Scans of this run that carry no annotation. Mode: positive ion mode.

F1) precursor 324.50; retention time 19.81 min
(112.895;23)  (147.077;57)  (181.089;23)  (281.244;24)  (295.225;40)
(299.256;24)  (300.352;100)  (301.141;65)  (302.143;23)  (304.298;75)
(307.212;25)  (310.309;25)  (311.186;27)  (317.111;83)

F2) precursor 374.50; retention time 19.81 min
(147.074;33)  (149.022;100)  (163.076;22)  (177.127;62)  (191.107;70)
(299.167;34)  (319.263;25)  (331.263;37)  (355.225;53)  (358.360;63)
(365.183;32)  (368.315;94)  (369.323;23)  (370.303;29)

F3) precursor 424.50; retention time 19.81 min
(221.154;45)  (387.326;63)  (389.345;51)  (391.324;100)  (393.324;45)
(397.302;50)  (401.288;50)  (403.319;76)  (405.337;63)  (406.279;67)
(407.328;50)  (413.344;81)  (414.341;48)  (421.331;53)

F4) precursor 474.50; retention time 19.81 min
(223.169;57)  (341.020;40)  (427.319;36)  (429.334;58)  (431.350;61)
(441.322;47)  (445.118;49)  (445.329;62)  (447.346;76)  (458.344;39)
(459.331;53)  (461.320;66)  (463.337;100)  (465.352;90)

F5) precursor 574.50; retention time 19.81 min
(279.233;36)  (503.250;17)  (533.382;16)  (551.371;25)  (559.469;67)
(560.472;28)  (561.480;51)  (562.328;85)  (563.330;42)  (564.336;21)
(567.327;100)  (568.326;33)  (569.330;21)  (571.336;19)

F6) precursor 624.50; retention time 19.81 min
(355.070;35)  (610.188;52)  (611.190;33)  (611.361;100)  (612.192;29)
(612.359;37)  (613.359;31)  (615.444;62)  (616.442;36)  (617.459;68)
(618.453;28)  (619.489;91)  (620.485;42)  (621.474;30)

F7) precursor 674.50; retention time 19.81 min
(157.123;15)  (184.071;10)  (429.090;6)  (639.463;14)  (653.438;12)
(654.452;8)  (655.384;25)  (656.376;7)  (656.495;100)  (657.498;47)
(658.501;14)  (659.401;7)  (661.446;15)  (663.425;10)

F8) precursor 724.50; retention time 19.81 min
(184.074;100)  (701.407;21)  (703.433;10)  (703.564;27)  (704.568;28)
(705.478;17)  (705.591;24)  (706.540;24)  (710.456;12)  (713.494;18)
(715.472;16)  (716.431;12)  (718.568;12)  (722.514;85)

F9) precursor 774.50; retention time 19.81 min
(184.073;41)  (185.076;6)  (737.448;6)  (756.550;7)  (757.548;3)
(758.569;100)  (759.574;51)  (760.582;39)  (761.585;16)  (762.594;5)
(768.572;3)  (770.520;3)

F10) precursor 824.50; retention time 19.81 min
(184.074;55)  (761.441;16)  (804.547;34)  (805.554;21)  (806.564;77)
(807.572;39)  (808.583;79)  (809.586;30)  (810.601;50)  (811.614;35)
(812.621;32)  (820.529;100)  (821.521;54)  (822.528;30)

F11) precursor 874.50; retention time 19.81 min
(796.528;61)  (850.565;58)  (852.579;66)  (855.537;100)  (856.568;61)
(857.521;73)  (861.525;46)  (864.545;46)  (864.624;77)  (865.614;53)
(866.498;48)  (867.574;85)  (868.572;68)  (869.541;63)

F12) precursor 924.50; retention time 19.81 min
(562.330;50)  (627.536;100)  (796.523;75)  (797.530;50)  (903.562;65)
(904.599;44)  (905.567;67)  (908.226;61)  (908.639;91)  (909.285;66)
(909.654;67)  (910.619;55)  (921.546;81)  (921.985;63)

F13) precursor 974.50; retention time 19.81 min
(298.348;100)  (505.335;61)  (546.349;66)  (562.326;78)  (563.331;89)
(796.522;63)  (902.219;91)  (951.458;69)  (953.170;65)  (954.428;84)
(956.951;66)  (960.574;99)  (966.757;81)  (968.829;58)

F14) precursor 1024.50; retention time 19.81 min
(546.355;48)  (562.320;100)  (796.525;63)  (797.549;57)  (942.186;40)
(1000.557;36)  (1008.643;64)  (1010.731;73)  (1013.605;35)  (1016.657;37)
(1017.651;76)  (1018.645;32)  (1020.644;60)  (1022.326;41)

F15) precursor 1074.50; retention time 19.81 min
(298.351;35)  (562.328;74)  (583.273;34)  (796.520;60)  (1051.276;35)
(1052.632;53)  (1052.790;60)  (1054.746;35)  (1057.505;71)  (1061.718;100)
(1063.624;35)  (1067.738;44)  (1067.986;44)  (1070.462;33)

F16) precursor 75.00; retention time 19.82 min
(53.004;11)  (53.039;8)  (54.040;3)  (55.055;4)  (56.051;4)
(59.050;100)  (60.048;4)  (60.080;5)  (61.029;19)  (65.037;2)
(69.045;17)  (70.066;3)  (73.061;3)

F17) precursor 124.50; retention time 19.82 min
(55.055;11)  (58.064;68)  (59.049;52)  (59.072;21)  (65.038;48)
(72.081;11)  (73.065;15)  (77.038;17)  (91.053;11)  (109.009;15)
(118.086;100)  (119.088;13)  (121.028;32)  (121.056;14)

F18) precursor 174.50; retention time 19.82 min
(135.044;21)  (149.025;50)  (150.029;16)  (157.086;10)  (158.101;17)
(158.157;100)  (159.162;12)  (162.113;17)  (163.039;13)  (163.125;11)
(165.081;12)  (170.097;11)  (171.108;11)  (171.150;11)

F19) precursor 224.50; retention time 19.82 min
(93.070;13)  (129.068;14)  (145.100;12)  (149.023;100)  (159.064;19)
(163.146;16)  (203.143;16)  (205.158;58)  (206.164;13)  (207.161;16)
(214.092;13)  (217.105;17)  (219.174;11)  (220.180;24)

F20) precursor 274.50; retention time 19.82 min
(57.069;4)  (60.080;2)  (74.096;6)  (121.028;4)  (149.022;100)
(150.025;17)  (205.085;6)  (256.298;7)  (270.280;2)

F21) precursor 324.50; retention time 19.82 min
(91.055;22)  (112.894;19)  (147.080;53)  (153.072;18)  (237.131;22)
(263.234;25)  (281.250;39)  (295.229;27)  (300.347;100)  (301.140;48)
(304.301;55)  (317.114;36)  (321.230;35)  (322.218;22)

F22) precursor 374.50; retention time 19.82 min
(106.084;29)  (121.064;25)  (147.080;25)  (149.023;100)  (177.128;61)
(191.108;81)  (227.130;33)  (331.267;45)  (343.271;30)  (350.304;27)
(355.229;79)  (358.373;78)  (363.319;26)  (368.317;82)

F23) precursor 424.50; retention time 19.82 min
(387.328;79)  (389.333;74)  (391.325;85)  (397.303;66)  (401.316;66)
(403.337;72)  (405.339;58)  (406.271;76)  (407.288;60)  (409.301;49)
(411.333;49)  (413.344;100)  (414.339;49)  (419.325;64)

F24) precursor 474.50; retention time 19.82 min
(223.169;50)  (429.333;53)  (431.348;38)  (441.320;56)  (445.121;45)
(445.331;89)  (447.343;77)  (449.355;34)  (458.348;39)  (459.334;35)
(461.320;48)  (463.339;100)  (464.344;51)  (465.350;91)

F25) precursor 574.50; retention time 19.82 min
(279.232;33)  (550.375;19)  (551.377;25)  (552.372;16)  (559.470;56)
(560.475;25)  (561.315;16)  (561.486;38)  (562.325;62)  (563.325;23)
(567.329;100)  (568.331;33)  (569.325;20)  (571.332;19)

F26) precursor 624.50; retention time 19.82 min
(355.069;38)  (609.452;29)  (610.184;49)  (611.190;42)  (611.358;100)
(612.187;26)  (612.360;38)  (615.444;73)  (616.447;31)  (617.453;69)
(618.450;35)  (619.487;92)  (620.482;48)  (621.474;24)

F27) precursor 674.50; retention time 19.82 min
(157.124;14)  (184.074;8)  (639.470;13)  (640.474;6)  (653.423;17)
(655.382;25)  (656.393;7)  (656.499;100)  (657.365;7)  (657.504;48)
(658.504;15)  (661.447;15)  (662.441;7)  (663.425;9)

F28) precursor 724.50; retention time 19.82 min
(184.073;100)  (703.576;25)  (704.565;11)  (705.504;9)  (705.569;10)
(706.452;19)  (706.552;13)  (708.478;18)  (709.461;11)  (711.409;17)
(713.525;9)  (715.422;11)  (720.535;11)  (722.510;41)

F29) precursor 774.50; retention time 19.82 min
(184.072;44)  (185.075;5)  (737.445;5)  (756.550;6)  (757.575;5)
(758.211;3)  (758.568;100)  (759.572;57)  (760.579;44)  (761.589;15)
(762.581;6)  (766.538;4)  (767.531;3)  (768.564;3)

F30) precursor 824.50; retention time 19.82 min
(184.073;60)  (761.444;19)  (804.554;36)  (805.558;24)  (806.570;80)
(807.572;49)  (808.584;75)  (809.587;38)  (810.597;68)  (811.605;52)
(812.625;38)  (820.523;100)  (821.531;66)  (822.530;46)

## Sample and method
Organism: Homo sapiens
Mass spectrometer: TripleTOF 5600+
Study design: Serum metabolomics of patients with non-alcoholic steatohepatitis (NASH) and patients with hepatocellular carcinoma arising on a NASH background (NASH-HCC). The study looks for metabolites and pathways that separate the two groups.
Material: serum
Clinical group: NASH without carcinoma
Method: SWATH positive mode
Dataset: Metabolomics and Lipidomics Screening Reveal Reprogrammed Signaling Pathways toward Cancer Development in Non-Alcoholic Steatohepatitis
